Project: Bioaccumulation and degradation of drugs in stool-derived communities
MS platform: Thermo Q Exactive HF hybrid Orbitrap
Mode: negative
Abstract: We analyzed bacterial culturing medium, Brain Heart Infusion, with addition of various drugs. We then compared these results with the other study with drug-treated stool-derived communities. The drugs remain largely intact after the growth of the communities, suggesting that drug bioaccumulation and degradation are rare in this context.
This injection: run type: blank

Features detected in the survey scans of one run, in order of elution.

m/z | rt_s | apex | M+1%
112.981 | 200 | 8.5e4 | -
111.008 | 200 | 6.1e4 | -
128.974 | 200 | 5.7e4 | -
246.852 | 200 | 2.5e4 | -
206.972 | 200 | 8.4e4 | -
314.874 | 200 | 2.8e4 | -
101.941 | 200 | 2.0e4 | -
113.006 | 201 | 1.7e5 | -
154.973 | 201 | 1.7e5 | -
190.976 | 201 | 3.1e4 | -
248.849 | 201 | 3.0e4 | -
230.956 | 201 | 2.0e5 | -
289.937 | 201 | 1.2e5 | -
111.008 | 201 | 6.5e4 | -
307.935 | 201 | 2.2e4 | -
75.008 | 201 | 1.4e5 | -
204.956 | 201 | 9.5e4 | -
198.922 | 201 | 3.9e4 | -
342.959 | 201 | 3.5e4 | -
378.846 | 201 | 2.0e4 | -
256.955 | 201 | 1.0e5 | -
254.939 | 201 | 4.5e4 | -
200.919 | 201 | 2.1e4 | -
195.855 | 202 | 5.2e4 | -
154.932 | 202 | 3.8e4 | -
190.932 | 202 | 2.5e4 | -
197.852 | 202 | 6.7e4 | -
184.007 | 202 | 2.6e4 | -
152.978 | 202 | 1.1e5 | -
389.862 | 202 | 2.2e4 | -
178.977 | 203 | 1.1e5 | -
215.868 | 203 | 4.5e4 | -
337.877 | 203 | 3.3e4 | -
68.984 | 203 | 3.0e4 | -
174.999 | 203 | 2.2e4 | -
109.040 | 203 | 2.2e4 | -
124.954 | 203 | 2.2e4 | -
69.005 | 204 | 2.8e4 | -
140.035 | 204 | 2.3e4 | -
111.008 | 204 | 6.5e4 | -
159.979 | 204 | 2.9e4 | -
198.966 | 204 | 2.4e4 | -
262.002 | 204 | 2.3e4 | -
173.081 | 204 | 2.5e4 | -
430.862 | 204 | 2.3e4 | -
191.067 | 204 | 3.3e4 | -
146.971 | 204 | 2.2e4 | -
111.019 | 205 | 1.6e5 | -
170.833 | 205 | 1.2e5 | -
178.957 | 205 | 8.6e4 | -
158.938 | 205 | 3.4e4 | -
250.847 | 205 | 2.8e4 | -
227.140 | 205 | 2.2e4 | -
102.975 | 205 | 3.2e4 | -
146.932 | 205 | 2.3e4 | -
100.914 | 205 | 2.2e4 | -
169.061 | 205 | 2.1e4 | -
111.008 | 205 | 8.8e4 | -
174.828 | 205 | 2.8e4 | -
221.842 | 205 | 2.2e4 | -
192.900 | 206 | 3.3e4 | -
69.005 | 206 | 2.9e4 | -
241.914 | 206 | 8.8e4 | -
168.836 | 206 | 8.4e4 | -
380.914 | 206 | 3.1e4 | -
191.069 | 206 | 3.0e4 | -
164.034 | 206 | 2.2e4 | -
186.113 | 206 | 2.1e4 | -
190.050 | 206 | 2.0e4 | -
172.830 | 206 | 6.8e4 | -
273.942 | 206 | 4.0e4 | -
130.115 | 206 | 3.4e4 | -
267.848 | 206 | 2.9e4 | -
130.060 | 206 | 2.9e4 | -
307.935 | 206 | 2.8e4 | -
298.943 | 206 | 2.6e4 | -
285.942 | 206 | 2.6e4 | -
116.905 | 206 | 5.4e4 | -
143.071 | 206 | 2.8e4 | -
126.030 | 207 | 2.2e4 | -
151.051 | 207 | 2.2e4 | -
119.053 | 208 | 2.5e4 | -
190.970 | 208 | 3.3e4 | -
238.870 | 208 | 2.3e4 | -
149.024 | 208 | 2.2e4 | -
257.005 | 208 | 2.1e4 | -
219.845 | 208 | 3.0e4 | -
248.978 | 208 | 2.4e4 | -
143.034 | 209 | 3.4e4 | -
175.924 | 209 | 3.2e4 | -
268.869 | 209 | 2.8e4 | -
191.023 | 209 | 2.5e4 | -
191.069 | 209 | 3.4e4 | -
164.034 | 209 | 2.2e4 | -
311.169 | 209 | 2.2e4 | -
290.854 | 209 | 4.2e4 | -
217.865 | 209 | 3.1e4 | -
390.873 | 209 | 2.7e4 | -
85.946 | 210 | 2.6e4 | -
119.907 | 210 | 6.6e4 | -
